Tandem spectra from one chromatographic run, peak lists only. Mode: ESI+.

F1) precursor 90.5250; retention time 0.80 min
79.016  10000; 79.096  1489; 88.020  8511; 90.526  5317

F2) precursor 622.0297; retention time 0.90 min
125.995  1394; 228.909  1394; 254.925  1951; 289.949  1742; 308.818  1498; 351.967  2125; 356.951  1951; 372.952  1638; 453.695  1567; 622.029  10000

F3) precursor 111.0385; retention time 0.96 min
79.018  7974; 87.000  9746; 88.001  7847; 88.022  8608; 96.005  7217; 97.028  6836; 98.016  10000; 99.011  6201; 101.047  5698; 106.034  7847

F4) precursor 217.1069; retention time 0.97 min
111.970  2588; 125.984  2510; 143.999  2627; 148.999  2627; 155.002  2354; 172.991  2432; 175.956  2903; 181.182  2354; 194.944  3530; 217.105  10000

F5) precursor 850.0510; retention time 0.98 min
143.053  2937; 359.950  3616; 496.664  2881; 563.970  3616; 568.119  3108; 655.983  2825; 678.258  3108; 807.998  10000; 808.991  3333; 850.048  4180

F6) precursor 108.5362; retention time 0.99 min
87.003  10000; 90.948  4478; 99.030  1493

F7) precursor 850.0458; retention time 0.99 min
236.965  3416; 516.834  3416; 526.721  3416; 533.964  3479; 655.992  3975; 675.996  3230; 807.811  3044; 807.998  10000; 808.999  6211; 815.424  3416

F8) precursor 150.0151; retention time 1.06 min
97.989  4622; 105.033  5474; 107.050  4812; 131.999  2075; 150.012  10000

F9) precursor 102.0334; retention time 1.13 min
79.017  4690; 84.959  654; 88.022  10000; 91.026  703; 95.032  997; 96.056  997; 97.028  5586; 99.029  1290; 100.030  997

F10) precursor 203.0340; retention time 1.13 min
131.974  4788; 143.997  5000; 152.999  5317; 159.018  8726; 160.987  4893; 162.013  10000; 167.111  4680; 180.019  4363; 188.125  6382; 200.011  4788

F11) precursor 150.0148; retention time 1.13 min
127.019  3550; 132.003  9712; 132.022  2463; 139.979  3623; 150.015  10000

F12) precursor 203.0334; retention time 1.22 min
97.993  5747; 141.952  5107; 143.992  6172; 145.933  4788; 156.971  4680; 161.035  4788; 163.000  10000; 178.975  6274; 180.016  9468; 184.973  6704

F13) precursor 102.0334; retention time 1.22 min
79.018  4353; 84.960  1824; 88.022  10000; 91.028  4941; 100.032  3352

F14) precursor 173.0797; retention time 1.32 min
104.008  3257; 114.089  4651; 120.976  5503; 133.971  5273; 143.959  2791; 144.964  3643; 149.942  3411; 150.013  10000; 151.011  3411; 173.080  5967

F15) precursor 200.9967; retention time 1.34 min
85.105  6772; 115.979  5415; 128.957  6250; 133.994  10000; 137.968  6978; 141.087  6040; 177.977  5000; 178.956  6250; 180.023  5103; 184.970  5625

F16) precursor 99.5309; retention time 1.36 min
79.016  10000; 87.001  2642; 88.025  5566; 97.029  3774; 97.111  1887

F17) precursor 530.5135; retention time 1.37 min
226.920  10000; 285.356  6338; 355.819  4653; 398.919  5840; 407.217  4158; 411.787  5942; 429.137  5146; 435.408  5146; 457.877  7622; 505.155  4456

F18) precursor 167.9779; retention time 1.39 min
98.959  2961; 125.983  1658; 138.050  2039; 139.984  2092; 143.998  2988; 144.964  2610; 149.966  3396; 151.119  1848; 155.045  2065; 167.978  10000

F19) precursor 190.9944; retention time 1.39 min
87.043  1608; 98.958  2632; 121.973  2427; 125.987  1578; 139.982  4329; 149.969  2106; 150.968  1813; 167.978  10000; 168.977  1842; 190.993  3127

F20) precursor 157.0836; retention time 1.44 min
98.954  1398; 106.990  5591; 129.101  6665; 132.961  4839; 139.986  3333; 149.972  4194; 157.083  10000

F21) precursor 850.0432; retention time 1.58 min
229.916  2054; 317.941  2325; 451.957  2015; 522.782  1938; 675.989  3218; 718.533  1783; 808.002  10000; 808.996  3179; 832.018  1860; 850.049  2054

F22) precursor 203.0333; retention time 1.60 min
101.950  4629; 116.998  4463; 122.109  6279; 139.969  4050; 143.996  7109; 162.008  10000; 162.998  4133; 179.029  5869; 180.022  6611; 181.011  4050

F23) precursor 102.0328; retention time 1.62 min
79.016  5171; 84.959  1520; 85.869  998; 88.023  10000; 89.024  1202; 89.934  408; 91.028  1066; 95.045  726; 97.025  2812

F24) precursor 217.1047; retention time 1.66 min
151.931  2856; 158.990  3315; 170.093  3142; 172.947  2915; 175.095  3828; 176.017  2343; 193.120  2800; 194.940  3086; 198.913  2800; 217.107  10000

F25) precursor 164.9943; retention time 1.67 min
96.958  6099; 98.971  5732; 116.970  6709; 124.083  10000; 125.993  6953; 140.982  5854; 141.978  6465; 143.995  8657; 148.973  7803; 164.995  6465

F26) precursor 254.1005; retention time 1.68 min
87.047  6177; 126.952  4314; 135.960  4314; 167.919  4805; 172.100  6274; 195.082  5098; 212.009  5488; 214.908  5688; 239.160  6274; 254.103  10000

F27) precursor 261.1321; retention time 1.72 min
85.062  2788; 140.997  2405; 141.050  2622; 147.953  2458; 163.002  3005; 195.057  2732; 220.010  2732; 221.049  2788; 243.924  2678; 261.134  10000

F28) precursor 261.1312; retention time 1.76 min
143.997  4453; 170.005  3696; 173.002  5884; 181.970  6050; 186.115  5127; 204.055  4790; 221.046  4033; 221.952  4453; 237.971  4119; 261.134  10000

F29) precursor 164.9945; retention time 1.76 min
106.042  4421; 114.969  4421; 123.968  7051; 138.019  4946; 140.978  10000; 141.044  4316; 142.028  4946; 143.992  4841; 147.975  8423; 148.016  5581

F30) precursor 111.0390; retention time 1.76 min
77.056  1740; 87.003  10000; 88.023  8335; 91.018  3840; 97.026  6089; 98.016  3188; 99.011  8843; 106.034  3914; 108.018  4131; 111.038  5869

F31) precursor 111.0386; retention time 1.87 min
87.001  4062; 88.022  10000; 97.028  5078

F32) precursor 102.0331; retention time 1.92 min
87.826  1385; 88.021  10000; 99.533  3735

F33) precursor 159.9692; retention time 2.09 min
97.969  4360; 100.987  3684; 119.959  3533; 127.033  4360; 137.989  6689; 139.049  4587; 141.959  3760; 142.000  5112; 145.948  3608; 159.966  10000

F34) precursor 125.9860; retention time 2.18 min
84.960  10000; 93.984  5181; 94.115  1339; 102.027  5000; 114.028  2411; 116.966  6519; 124.055  2947

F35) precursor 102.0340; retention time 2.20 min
79.019  2367; 79.097  1361; 84.962  1864; 88.023  10000; 92.108  1272; 97.028  3342; 98.032  1450; 100.028  1569

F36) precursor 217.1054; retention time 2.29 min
97.105  2554; 105.035  2598; 140.997  2424; 164.975  2380; 178.997  4199; 191.012  3159; 194.947  2642; 202.098  2424; 208.008  2815; 217.108  10000

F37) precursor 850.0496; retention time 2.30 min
259.953  3020; 391.941  2708; 426.756  4583; 467.113  2761; 471.964  2969; 523.952  3645; 606.702  3020; 769.536  5000; 808.002  10000; 809.009  5000

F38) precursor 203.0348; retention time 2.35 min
86.057  5352; 101.057  6768; 143.973  8486; 143.995  10000; 144.993  4849; 162.005  7373; 164.013  6362; 178.972  5049; 180.018  5757; 184.019  5151

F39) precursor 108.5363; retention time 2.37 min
87.002  10000; 96.013  7983; 97.029  5781; 97.865  2477; 100.953  2751; 104.144  459

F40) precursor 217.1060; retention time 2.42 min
81.065  2102; 147.985  1692; 156.039  2974; 158.022  3794; 158.085  1384; 158.921  1846; 159.970  2153; 176.976  3127; 194.946  2563; 217.107  10000

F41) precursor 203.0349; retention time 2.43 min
86.964  4885; 115.982  4121; 116.986  3589; 146.001  3435; 162.009  10000; 163.001  3511; 163.991  3511; 178.975  3511; 179.977  4351; 180.019  3589

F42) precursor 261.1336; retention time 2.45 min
143.997  8857; 153.046  6953; 178.999  4856; 179.990  4475; 182.832  5903; 203.041  5049; 221.045  4666; 227.958  4475; 229.027  5430; 261.131  10000

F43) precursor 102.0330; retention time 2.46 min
78.961  1318; 79.017  7803; 84.956  1395; 88.023  10000; 91.028  517; 97.029  4807; 100.034  2480

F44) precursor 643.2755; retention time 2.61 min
172.106  3186; 229.108  2598; 321.032  2598; 340.120  2793; 368.161  3235; 392.125  2744; 490.880  2646; 511.221  3481; 524.214  2744; 643.281  10000

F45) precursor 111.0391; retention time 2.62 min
77.998  3918; 79.016  4795; 87.002  4619; 88.023  8540; 90.006  3860; 96.010  3567; 97.028  6782; 99.012  10000; 100.027  4036; 106.034  3333

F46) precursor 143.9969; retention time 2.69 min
84.046  6792; 84.957  9629; 91.023  8149; 97.029  9878; 100.029  6665; 104.010  9258; 111.040  7900; 122.021  7529; 132.052  10000; 143.995  6421

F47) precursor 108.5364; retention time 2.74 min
87.003  8066; 97.032  10000; 97.987  4194; 98.920  1936; 105.012  10000

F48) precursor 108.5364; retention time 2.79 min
77.012  9131; 86.022  9277; 86.089  2174; 87.002  9419; 97.991  8262; 98.013  10000; 106.032  9277

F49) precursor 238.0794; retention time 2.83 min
125.137  3518; 127.035  2084; 153.040  3010; 169.044  2593; 176.931  2500; 200.135  2778; 209.953  2546; 216.000  2639; 220.021  2871; 238.078  10000

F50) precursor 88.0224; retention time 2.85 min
79.890  10000

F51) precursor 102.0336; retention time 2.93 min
79.017  10000; 84.959  3125; 88.024  9624; 90.018  2417; 90.995  1958; 97.028  7832; 99.025  2500

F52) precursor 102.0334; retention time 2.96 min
79.017  8638; 84.958  2013; 88.022  10000; 91.024  1425; 92.043  1578; 94.026  1981; 97.013  1578; 97.028  4026; 100.032  2415; 100.094  1300

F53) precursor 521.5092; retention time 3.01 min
172.103  6636; 241.059  5942; 250.923  5347; 321.061  4456; 436.956  5347; 475.950  6338; 494.774  5547; 507.506  10000; 507.994  5347; 508.516  6338

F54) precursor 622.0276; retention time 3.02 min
201.948  3296; 274.930  3296; 308.916  3237; 337.938  3005; 344.874  3237; 506.961  3643; 590.701  3584; 607.127  3237; 612.051  3005; 622.033  10000

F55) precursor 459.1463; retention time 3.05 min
172.101  1818; 241.069  10000; 242.082  2386; 300.841  2008; 322.380  1780; 360.880  1932; 368.409  1895; 400.885  2122; 410.779  2197; 445.186  1780

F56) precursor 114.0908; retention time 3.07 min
102.507  1213; 114.091  10000

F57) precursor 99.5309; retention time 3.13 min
79.018  10000; 88.020  5259; 97.030  7051

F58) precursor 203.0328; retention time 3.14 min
117.977  5054; 138.986  5581; 143.996  7686; 145.015  5366; 159.068  5894; 162.005  6841; 177.982  5366; 178.997  5581; 180.017  10000; 191.024  5156

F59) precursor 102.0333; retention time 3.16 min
79.017  10000; 88.023  8350; 91.049  645; 97.031  2186; 99.110  825; 99.899  1147; 100.030  1757; 102.035  2151

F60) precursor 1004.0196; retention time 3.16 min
87.093  5161; 355.968  3743; 493.047  3162; 506.944  2644; 679.891  3096; 686.975  2644; 943.992  10000; 944.997  4517; 945.007  4324; 945.998  3096

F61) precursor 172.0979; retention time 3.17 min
87.039  8306; 88.044  7383; 104.002  7383; 110.979  7539; 131.010  7998; 140.985  8613; 149.943  8306; 150.017  7847; 158.004  9385; 162.011  10000

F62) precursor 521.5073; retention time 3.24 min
159.068  5273; 304.952  5117; 376.813  3877; 459.848  3567; 464.353  4651; 469.952  4341; 484.046  4419; 493.413  4807; 498.488  7905; 507.488  10000

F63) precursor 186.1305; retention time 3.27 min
89.043  5347; 125.982  4497; 130.998  4031; 143.993  7056; 145.104  8994; 157.994  4031; 164.119  4651; 176.994  4729; 181.123  6899; 186.129  10000

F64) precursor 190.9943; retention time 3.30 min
84.965  1913; 88.951  2147; 133.921  1644; 139.981  2181; 155.999  2551; 166.983  1744; 167.978  10000; 171.994  1879; 174.139  1846; 177.975  2651

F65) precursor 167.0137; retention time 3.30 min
84.964  3879; 105.964  3577; 124.088  4243; 125.988  8848; 129.981  3696; 139.983  10000; 144.005  4243; 149.026  3577; 155.984  3455; 161.995  4971

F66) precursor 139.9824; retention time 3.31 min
82.028  10000; 95.086  4436; 97.052  1774; 100.038  4919; 107.025  4033; 109.031  5405; 117.027  3386; 121.975  4597; 126.966  4597; 139.982  7744

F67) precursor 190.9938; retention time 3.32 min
116.969  1537; 121.975  2207; 130.837  1899; 131.087  1843; 133.962  1396; 139.985  3213; 140.033  1760; 149.963  2318; 167.977  10000; 168.979  3018

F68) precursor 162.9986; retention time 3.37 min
82.031  5112; 84.956  4370; 107.068  3999; 128.050  4666; 134.038  4741; 139.981  10000; 140.056  3853; 140.973  4592; 151.064  4741; 160.070  4297

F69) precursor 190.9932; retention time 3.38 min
87.045  1992; 98.959  2827; 108.938  1775; 121.973  4312; 129.087  2102; 131.089  2573; 149.969  3369; 163.027  2065; 167.978  10000; 168.978  3079

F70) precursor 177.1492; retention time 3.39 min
86.052  2727; 101.096  10000; 102.099  2856; 136.078  4285; 141.940  4546; 144.073  3831; 150.012  4871; 159.970  3767; 164.992  2922; 166.051  3311

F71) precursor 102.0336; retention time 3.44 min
79.017  4441; 84.961  1065; 87.041  830; 88.022  10000; 91.020  867; 95.031  993; 97.026  3032

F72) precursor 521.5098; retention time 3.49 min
246.914  3687; 256.968  3562; 345.854  3000; 353.001  3000; 450.834  2876; 461.117  3062; 473.710  3188; 498.487  10000; 499.487  3062; 507.491  2876

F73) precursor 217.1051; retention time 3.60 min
151.977  3081; 159.972  2228; 162.984  1848; 177.020  2085; 177.084  2133; 189.937  3223; 194.006  2228; 199.946  2275; 210.925  2133; 217.105  10000

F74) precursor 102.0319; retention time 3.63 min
79.017  7388; 84.958  2417; 87.994  1071; 88.023  10000; 88.059  577; 91.029  1373; 97.026  7031; 100.031  1483

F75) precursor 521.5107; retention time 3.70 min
95.005  5000; 249.929  5479; 316.107  7021; 341.935  5288; 360.941  5864; 428.866  5479; 498.516  5864; 498.990  5864; 506.000  5479; 507.509  10000

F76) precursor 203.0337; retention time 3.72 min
84.960  10000; 97.892  4902; 97.987  3530; 101.949  5586; 116.977  4902; 143.998  9214; 160.990  6763; 162.008  4019; 178.960  7354; 179.003  5195

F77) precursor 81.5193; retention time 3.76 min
79.015  10000

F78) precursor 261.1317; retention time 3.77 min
90.971  2637; 124.988  3083; 143.992  6865; 160.987  2786; 162.007  3633; 181.988  2886; 186.120  3333; 187.112  2488; 232.931  2388; 261.132  10000

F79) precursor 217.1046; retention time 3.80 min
147.965  1181; 153.982  2205; 158.081  4685; 198.045  945; 198.992  906; 206.839  670; 217.107  10000

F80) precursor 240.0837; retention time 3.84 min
89.058  5220; 151.096  5654; 156.991  5000; 175.032  5327; 184.991  5977; 194.081  6304; 217.059  5107; 223.174  5435; 227.123  7500; 240.082  10000

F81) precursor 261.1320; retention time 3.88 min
81.033  3623; 145.999  3479; 162.012  4058; 173.958  3550; 178.939  3479; 219.996  3623; 222.023  3914; 259.114  4348; 259.156  3550; 261.134  10000

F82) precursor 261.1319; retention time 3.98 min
143.999  2910; 158.059  2434; 177.977  2487; 186.115  2751; 198.964  2593; 203.033  5713; 220.027  2856; 237.986  2010; 250.079  2539; 261.133  10000

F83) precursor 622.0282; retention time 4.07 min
133.086  2448; 213.114  1853; 265.946  2448; 459.128  1923; 478.012  1993; 483.246  1993; 501.835  1993; 558.483  2203; 580.248  1923; 622.028  10000

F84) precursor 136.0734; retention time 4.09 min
94.061  1609; 111.033  2261; 111.999  3130; 113.958  1652; 125.033  3130; 136.074  10000

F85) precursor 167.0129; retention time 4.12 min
84.960  4228; 124.087  10000; 125.989  3659; 136.932  4633; 138.994  3904; 149.089  3740; 150.069  4714; 151.101  4064; 162.008  3984; 163.995  3659

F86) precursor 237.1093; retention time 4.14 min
105.035  4294; 181.163  3269; 194.962  2886; 196.922  3462; 203.149  5190; 208.053  3589; 214.934  5322; 219.173  10000; 220.177  3718; 237.111  9360

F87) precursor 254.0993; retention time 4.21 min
153.974  5371; 157.024  3730; 159.116  3730; 172.097  7388; 173.106  5225; 195.090  4402; 224.047  4775; 237.219  3657; 239.151  5522; 254.100  10000

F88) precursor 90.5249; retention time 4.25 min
75.010  406; 79.017  5527; 79.060  651; 88.024  10000

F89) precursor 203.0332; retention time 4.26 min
101.058  2952; 130.062  2788; 143.997  10000; 160.979  2842; 162.006  6392; 164.133  3333; 180.015  3115; 190.041  3826; 191.002  2842; 198.129  2896

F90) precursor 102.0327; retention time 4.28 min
79.015  5771; 80.021  967; 85.110  1299; 88.023  10000; 88.061  1326; 89.011  525; 90.017  1243; 91.028  1243; 97.027  4365; 97.136  663

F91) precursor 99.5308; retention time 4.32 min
87.002  4097; 88.023  10000; 97.029  1528; 97.989  3682

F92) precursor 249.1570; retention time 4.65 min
101.984  1880; 111.098  2106; 133.031  2180; 136.073  10000; 138.073  1730; 159.005  2294; 175.074  1804; 193.953  2030; 233.119  1692; 247.167  2781

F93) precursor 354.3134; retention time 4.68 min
114.096  9092; 152.984  5657; 163.113  5960; 210.146  5657; 212.209  6366; 263.978  6063; 294.274  7378; 302.246  5960; 320.259  10000; 331.210  6972

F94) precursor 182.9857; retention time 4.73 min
84.954  5049; 97.068  5444; 97.969  4851; 134.105  4753; 139.100  5840; 141.959  6636; 156.135  10000; 158.993  6138; 159.976  4753; 160.028  6235

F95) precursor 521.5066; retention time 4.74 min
292.058  4758; 333.178  5630; 338.929  4758; 340.920  4370; 342.231  4951; 344.903  6699; 438.924  4661; 499.508  4563; 507.491  10000; 511.344  5532

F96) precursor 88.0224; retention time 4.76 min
79.014  10000

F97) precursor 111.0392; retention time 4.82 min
87.004  6226; 97.029  10000; 98.020  3264; 99.015  4236; 99.915  969; 100.010  3215; 106.034  3164; 108.019  3215

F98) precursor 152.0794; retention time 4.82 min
89.058  4951; 108.037  4189; 109.027  3523; 110.034  4951; 113.963  6094; 118.048  4570; 120.057  6665; 129.060  10000; 138.072  3047; 152.077  7236

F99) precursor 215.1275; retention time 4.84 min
82.037  3948; 105.054  10000; 114.088  3596; 124.066  4124; 149.940  5088; 167.150  4385; 174.961  3596; 191.049  3596; 200.952  6665; 215.126  7896

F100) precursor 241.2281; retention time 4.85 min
103.078  1827; 125.133  2742; 142.921  2944; 159.970  2081; 172.101  2588; 195.027  2793; 197.006  3401; 198.227  2030; 217.065  1980; 241.228  10000

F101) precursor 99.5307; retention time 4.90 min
82.927  650; 83.973  850; 88.021  3850; 97.029  10000

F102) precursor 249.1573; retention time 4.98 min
115.958  4639; 136.073  10000; 136.882  2391; 145.015  2754; 162.104  2319; 189.045  1232; 212.071  3840; 226.028  4131; 229.078  2971; 233.043  2681

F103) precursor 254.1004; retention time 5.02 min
105.980  4709; 119.089  4927; 172.099  10000; 176.114  3623; 212.007  3840; 213.009  3767; 214.122  3623; 223.025  5581; 231.997  4131; 254.100  8477

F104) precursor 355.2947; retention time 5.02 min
131.867  7393; 156.076  6411; 210.188  5762; 255.021  7065; 299.887  6196; 312.079  7393; 320.258  7500; 333.084  6304; 338.136  6631; 355.290  10000

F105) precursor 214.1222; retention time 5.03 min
84.960  8772; 97.991  9298; 125.989  6139; 143.992  8418; 146.053  877; 162.003  10000; 182.791  3858; 189.998  7014; 195.174  8418; 205.093  7893

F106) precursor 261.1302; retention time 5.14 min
143.994  2856; 168.100  3406; 183.065  2966; 198.008  3296; 204.049  3572; 221.046  3076; 229.066  2913; 245.223  2856; 253.942  2583; 261.134  10000

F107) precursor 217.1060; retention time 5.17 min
129.985  1858; 133.966  1621; 145.010  2174; 148.975  1462; 151.825  1660; 160.990  2095; 162.013  1699; 189.067  2292; 192.993  3201; 217.104  10000

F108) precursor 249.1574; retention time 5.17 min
89.056  3547; 129.069  6987; 136.074  10000; 137.081  6128; 140.980  7202; 172.106  7959; 209.041  4731; 215.004  6665; 242.931  5591; 247.095  4517

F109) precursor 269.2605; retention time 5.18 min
148.927  2556; 155.057  2444; 172.098  1992; 180.949  1804; 186.148  1578; 207.037  1992; 207.209  2142; 210.900  1766; 251.206  2068; 269.259  10000

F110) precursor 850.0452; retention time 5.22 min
270.093  6641; 411.945  4509; 451.928  5166; 452.947  4426; 693.059  5737; 732.752  4099; 745.020  5083; 806.581  4016; 808.004  10000; 850.050  6064

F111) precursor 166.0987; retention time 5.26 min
84.956  5586; 111.090  4621; 120.980  3103; 124.088  10000; 125.077  3034; 125.989  4828; 141.973  2897; 143.018  4621; 143.993  6069; 162.008  6000

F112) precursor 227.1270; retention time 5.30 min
83.083  10000; 105.933  2639; 114.091  3286; 135.115  2686; 143.999  5508; 149.060  2778; 152.112  2732; 155.117  2639; 180.022  3147; 193.164  2686

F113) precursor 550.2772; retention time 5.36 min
134.067  790; 140.089  821; 269.850  806; 437.193  10000; 437.313  729; 437.479  760; 438.120  1018; 438.197  3770; 447.239  760; 480.505  745

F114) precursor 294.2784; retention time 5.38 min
114.090  1865; 159.013  1350; 162.084  1222; 165.020  1415; 210.022  1543; 237.149  1576; 265.943  1832; 266.919  1350; 279.176  2412; 294.279  10000

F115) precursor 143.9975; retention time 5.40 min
83.017  4387; 84.959  10000; 85.016  2041; 86.057  3469; 97.988  4795; 117.957  5713; 122.018  6123; 125.987  5815; 127.109  5000; 131.965  5308

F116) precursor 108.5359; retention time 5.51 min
87.000  8955; 96.009  4180; 97.028  8657; 98.011  8208; 99.028  2388; 106.031  10000

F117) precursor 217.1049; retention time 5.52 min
121.103  2810; 129.976  2529; 156.063  2303; 158.083  2135; 163.830  787; 172.085  1517; 191.112  1967; 196.063  2979; 204.029  2922; 217.105  10000

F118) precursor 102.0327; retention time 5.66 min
79.017  6216; 84.958  1214; 87.889  1589; 88.023  10000; 91.001  1300; 97.027  1849; 98.022  636

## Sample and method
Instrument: maXis
Run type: blank
Method: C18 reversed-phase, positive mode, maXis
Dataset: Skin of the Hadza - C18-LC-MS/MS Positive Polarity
